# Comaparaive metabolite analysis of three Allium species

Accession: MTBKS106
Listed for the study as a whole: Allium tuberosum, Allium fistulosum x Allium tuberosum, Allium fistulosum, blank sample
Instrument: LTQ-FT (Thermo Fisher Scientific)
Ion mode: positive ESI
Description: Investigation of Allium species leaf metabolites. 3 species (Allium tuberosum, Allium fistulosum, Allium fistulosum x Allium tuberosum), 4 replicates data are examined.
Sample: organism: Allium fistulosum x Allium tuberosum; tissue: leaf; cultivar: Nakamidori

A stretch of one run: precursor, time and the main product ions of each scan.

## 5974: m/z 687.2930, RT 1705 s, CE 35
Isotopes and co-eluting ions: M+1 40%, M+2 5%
344.1583|1.00

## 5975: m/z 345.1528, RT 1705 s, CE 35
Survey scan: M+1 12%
145.1215|0.08 / 146.1684|0.05 / 177.0887|1.00 / 178.0859|0.77

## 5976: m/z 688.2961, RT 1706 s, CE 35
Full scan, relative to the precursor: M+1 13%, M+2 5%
344.1739|1.00 / 345.1119|0.46 / 391.1667|0.02 / 474.1490|0.02 / 474.8643|0.02 / 519.0071|0.02 / 542.4788|0.03 / 552.4240|0.03 / 558.5414|0.25 / 559.4450|0.07
566.7815|0.02 / 620.2938|0.03 / 628.1520|0.04 / 631.5772|0.02 / 632.7180|0.03 / 639.7311|0.02 / 641.8715|0.03 / 642.5746|0.02 / 644.2342|0.04 / 669.4306|0.06
670.1453|0.09

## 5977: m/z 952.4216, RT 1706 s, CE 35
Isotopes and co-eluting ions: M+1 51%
372.2806|0.02 / 416.1749|0.02 / 441.2384|0.04 / 442.2889|0.06 / 591.4978|0.02 / 592.3233|0.05 / 593.1844|0.13 / 608.1800|0.09 / 609.2219|0.20 / 712.2245|0.02
721.4156|0.03 / 722.3112|0.05 / 757.2880|0.04 / 758.2850|0.18 / 796.4798|0.03 / 797.2290|0.04 / 829.2495|0.05 / 920.2394|1.00 / 933.8600|0.03 / 934.5118|0.02

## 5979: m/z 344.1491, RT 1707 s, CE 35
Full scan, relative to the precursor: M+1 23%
145.0530|0.06 / 177.0952|1.00

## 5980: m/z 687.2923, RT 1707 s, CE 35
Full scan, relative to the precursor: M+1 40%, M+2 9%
344.1324|1.00 / 428.9818|0.03 / 515.8663|0.03 / 557.7107|0.03 / 632.1581|0.03 / 668.0373|0.03 / 669.1257|0.02

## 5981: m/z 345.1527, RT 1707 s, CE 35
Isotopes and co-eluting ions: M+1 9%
145.0293|0.07 / 146.1151|0.04 / 177.0614|1.00 / 178.0939|0.70

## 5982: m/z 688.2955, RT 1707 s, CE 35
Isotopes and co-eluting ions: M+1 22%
344.1626|1.00 / 345.1951|0.60 / 387.2419|0.03 / 425.1115|0.03 / 426.1097|0.07 / 429.1194|0.03 / 522.2959|0.03 / 544.1678|0.02 / 559.0845|0.18 / 559.8848|0.03
563.6237|0.05 / 567.2156|0.04 / 573.1257|0.04 / 582.2217|0.03 / 585.6092|0.04 / 628.1659|0.02 / 652.1180|0.04 / 666.6489|0.05 / 669.6214|0.07 / 670.3753|0.14
672.0489|0.03 / 672.8962|0.07

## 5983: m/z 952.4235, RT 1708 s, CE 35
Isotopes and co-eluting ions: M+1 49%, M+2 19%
395.9925|0.03 / 416.2476|0.04 / 426.2345|0.03 / 442.1131|0.03 / 443.3674|0.03 / 561.2770|0.03 / 592.2640|0.10 / 593.1632|0.21 / 608.3259|0.12 / 609.2319|0.36
739.3752|0.04 / 740.2056|0.03 / 757.3254|0.06 / 758.3764|0.16 / 776.3494|0.05 / 796.8954|0.11 / 822.4443|0.03 / 829.2791|0.08 / 856.3681|0.06 / 905.1770|0.03
916.8609|0.03 / 920.2339|1.00

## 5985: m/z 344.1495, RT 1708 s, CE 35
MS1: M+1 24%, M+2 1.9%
145.0745|0.07 / 177.0250|1.00

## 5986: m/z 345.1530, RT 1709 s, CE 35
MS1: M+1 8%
145.1219|0.07 / 146.0288|0.05 / 177.0687|1.00 / 178.0394|0.83

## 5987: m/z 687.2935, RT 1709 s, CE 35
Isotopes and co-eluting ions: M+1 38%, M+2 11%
326.0490|0.02 / 344.1847|1.00 / 407.0411|0.02 / 419.1273|0.02 / 429.1880|0.07 / 431.9727|0.03 / 445.2214|0.05 / 469.0167|0.04 / 499.9128|0.03 / 517.2906|0.04
531.2673|0.02 / 549.3399|0.02 / 558.6168|0.17 / 571.9388|0.03 / 611.9479|0.04 / 640.1240|0.02 / 648.6440|0.03 / 657.3769|0.03 / 664.4756|0.05 / 669.0582|0.03
